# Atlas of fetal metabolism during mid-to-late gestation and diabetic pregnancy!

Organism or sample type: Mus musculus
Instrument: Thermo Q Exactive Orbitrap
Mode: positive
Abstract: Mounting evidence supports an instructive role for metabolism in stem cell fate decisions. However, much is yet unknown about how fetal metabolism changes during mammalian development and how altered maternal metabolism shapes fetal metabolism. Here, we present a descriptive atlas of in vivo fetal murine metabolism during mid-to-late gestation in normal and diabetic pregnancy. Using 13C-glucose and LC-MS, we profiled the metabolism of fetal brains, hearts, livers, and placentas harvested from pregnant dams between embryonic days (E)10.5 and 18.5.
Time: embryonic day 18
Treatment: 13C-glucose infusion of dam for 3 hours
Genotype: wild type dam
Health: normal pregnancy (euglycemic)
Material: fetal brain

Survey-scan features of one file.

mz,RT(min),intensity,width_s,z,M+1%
212.0138,21.92,5.4e4,49,-,-
341.9370,21.92,6.5e3,259,-,-
397.9059,21.92,3.9e3,35,-,-
119.0856,21.92,3.6e3,24,-,-
471.8824,21.92,3.3e3,59,-,-
178.9927,21.98,4.9e3,136,-,-
186.0359,21.98,4.5e3,73,-,-
308.9990,21.98,3.9e3,125,-,-
187.1075,21.98,3.9e3,45,-,-
299.3046,21.98,3.4e3,32,-,-
199.9958,22.04,2.0e4,273,-,-
156.0025,22.04,1.5e4,266,-,-
139.0292,22.04,1.3e4,223,-,-
325.9598,22.04,9.2e3,259,-,-
282.9724,22.04,8.4e3,136,-,-
180.0863,22.04,7.2e3,304,-,-
165.0703,22.04,5.4e3,294,-,-
415.9149,22.04,4.6e3,223,-,-
124.0437,22.04,3.7e3,52,-,-
166.0460,22.09,7.7e4,314,-,-
174.0131,22.09,9.2e3,227,-,-
180.0616,22.09,7.5e3,270,-,-
134.0447,22.09,4.1e3,62,-,-
104.0992,22.09,3.8e3,52,-,-
445.0544,22.09,3.8e3,108,-,-
213.1807,22.09,3.5e3,21,-,-
113.0712,22.15,4.6e3,42,-,-
149.0597,22.15,4.0e3,24,-,-
174.0007,22.21,3.5e4,276,-,-
121.0189,22.21,2.8e4,234,-,-
162.0451,22.21,1.1e4,311,-,-
375.9244,22.21,7.9e3,262,-,-
223.0501,22.21,4.9e3,223,-,-
254.0631,22.21,3.9e3,38,-,-
100.0396,22.21,3.7e3,45,-,-
205.1181,22.21,3.7e3,34,-,-
216.1229,22.21,3.6e3,73,-,-
269.0039,22.26,1.7e4,275,-,-
216.0476,22.26,1.3e4,274,-,-
260.9969,22.26,1.2e4,262,-,-
168.0435,22.26,1.1e4,273,-,-
203.9932,22.26,9.5e3,270,-,-
136.0185,22.26,5.6e3,255,-,-
150.0759,22.26,5.3e3,318,-,-
288.1952,22.26,3.9e3,31,-,-
169.0857,22.26,3.8e3,115,-,-
95.0400,22.32,1.6e4,227,-,-
212.1162,22.32,9.9e3,45,-,-
143.0302,22.32,6.6e3,294,-,-
164.0245,22.32,6.1e3,139,-,-
142.0517,22.32,5.8e3,277,-,-
297.9475,22.32,5.2e3,206,-,-
256.9753,22.32,3.7e3,31,-,-
198.1233,22.32,3.7e3,42,-,-
116.1072,22.32,3.6e3,35,-,-
125.0961,22.32,3.1e3,31,-,-
119.0397,22.38,1.3e5,314,-,-
173.0167,22.38,3.9e4,269,-,-
233.9672,22.38,2.1e4,289,-,-
247.9825,22.38,1.8e4,270,-,-
219.9708,22.38,9.3e3,255,-,-
337.9398,22.38,8.1e3,270,-,-
240.9975,22.38,7.6e3,241,-,-
143.0483,22.38,7.2e3,284,-,-
188.0240,22.38,5.9e3,178,-,-
260.9426,22.38,5.7e3,238,-,-
212.9854,22.38,5.3e3,195,-,-
155.9816,22.38,5.0e3,108,-,-
183.0977,22.38,4.7e3,150,-,-
96.0240,22.38,4.6e3,125,-,-
187.0962,22.38,4.2e3,97,-,-
198.1121,22.38,4.1e3,55,-,-
299.3050,22.38,3.8e3,21,-,-
215.9732,22.44,1.6e4,273,-,-
195.9770,22.44,1.1e4,114,-,-
419.9142,22.44,1.1e4,241,-,-
159.0075,22.44,9.0e3,143,-,-
116.0021,22.44,7.7e3,270,-,-
118.0057,22.44,6.3e3,266,-,-
191.0272,22.44,5.1e3,178,-,-
118.1002,22.44,4.7e3,45,-,-
162.9979,22.44,4.6e3,125,-,-
213.1317,22.44,4.0e3,28,-,-
378.8739,22.44,3.7e3,24,-,-
139.0752,22.44,3.2e3,17,-,-
139.0177,22.50,1.5e5,311,1,5
141.0507,22.50,4.9e4,304,-,-
263.9600,22.50,6.8e3,238,-,-
82.0143,22.50,5.5e3,273,-,-
225.0198,22.50,5.1e3,52,-,-
112.0759,22.50,4.3e3,21,-,-
159.1015,22.50,4.0e3,56,-,-
192.1593,22.50,3.9e3,24,-,-
143.0108,22.50,3.9e3,38,-,-
174.0759,22.50,3.4e3,21,-,-
182.0234,22.55,7.1e4,269,-,-
135.0666,22.55,3.9e4,250,-,-
198.0969,22.55,2.3e4,145,-,-
140.9969,22.55,2.0e4,255,-,-
130.0498,22.55,1.8e4,292,-,-
